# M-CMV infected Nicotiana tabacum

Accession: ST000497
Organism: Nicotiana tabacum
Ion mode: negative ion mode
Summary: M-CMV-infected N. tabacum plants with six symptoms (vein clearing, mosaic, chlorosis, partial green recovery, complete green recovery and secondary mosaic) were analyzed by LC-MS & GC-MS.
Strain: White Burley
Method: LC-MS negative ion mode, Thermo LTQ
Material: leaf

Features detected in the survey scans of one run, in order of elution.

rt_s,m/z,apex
6,250.2,7.3e2
15,144.2,1.6e3
16,96.2,9.7e2
17,156.3,1.2e3
23,250.9,8.9e2
27,96.1,7.7e2
33,405.1,4.1e3
33,381.7,4.1e3
33,439.1,9.7e2
33,425.1,8.6e2
33,829.8,7.8e2
34,407.1,3.8e3
34,391.1,3.7e3
34,638.3,2.6e3
34,85.1,2.2e3
34,219.0,2.0e3
34,630.9,1.3e3
35,451.0,4.2e3
35,86.2,1.5e3
36,159.0,4.3e3
36,372.3,9.9e2
36,294.9,6.1e3
36,398.1,5.1e3
36,321.1,2.7e3
36,300.2,6.5e3
36,242.9,5.5e3
36,110.2,4.5e3
36,188.1,3.4e3
36,177.1,2.7e3
37,318.8,6.1e3
37,430.9,4.7e3
37,88.2,4.3e3
37,392.2,3.7e3
37,142.0,1.8e3
37,346.1,6.4e3
37,400.3,4.8e3
37,186.1,4.7e3
37,518.9,4.6e3
37,480.4,3.1e3
38,169.0,6.1e3
38,380.1,5.9e3
38,303.1,5.5e3
38,154.9,5.4e3
38,127.0,5.2e3
38,834.3,4.8e3
38,420.9,4.8e3
38,557.0,4.7e3
38,183.1,4.3e3
38,351.0,4.2e3
38,443.0,4.0e3
38,764.9,3.8e3
38,530.8,3.8e3
38,122.4,3.8e3
38,497.8,3.8e3
38,524.7,3.3e3
38,407.1,3.3e3
38,596.8,3.0e3
38,673.0,2.6e3
38,408.9,6.4e3
38,685.6,6.1e3
38,807.7,6.1e3
38,532.8,5.9e3
38,659.9,5.7e3
38,825.0,5.5e3
38,760.8,5.5e3
38,748.2,5.3e3
38,581.8,5.2e3
38,459.0,5.0e3
38,762.6,5.0e3
38,273.0,4.9e3
38,504.0,4.8e3
38,384.9,4.8e3
38,692.7,4.7e3
38,582.7,4.7e3
38,312.8,4.7e3
38,490.8,4.6e3
38,562.8,4.6e3
38,379.0,4.5e3
38,476.7,4.2e3
38,798.8,4.2e3
38,634.9,4.1e3
38,750.7,4.1e3
38,460.0,4.1e3
38,765.6,4.1e3
38,588.9,4.0e3
38,836.6,4.0e3
38,745.9,3.8e3
38,495.8,3.8e3
38,794.8,3.7e3
38,720.2,3.7e3
38,608.9,3.7e3
38,717.5,3.7e3
38,431.9,3.6e3
38,460.9,3.6e3
38,507.7,3.6e3
38,805.7,3.6e3
38,550.7,3.6e3
38,858.8,3.5e3
38,377.0,3.5e3
38,893.1,3.5e3
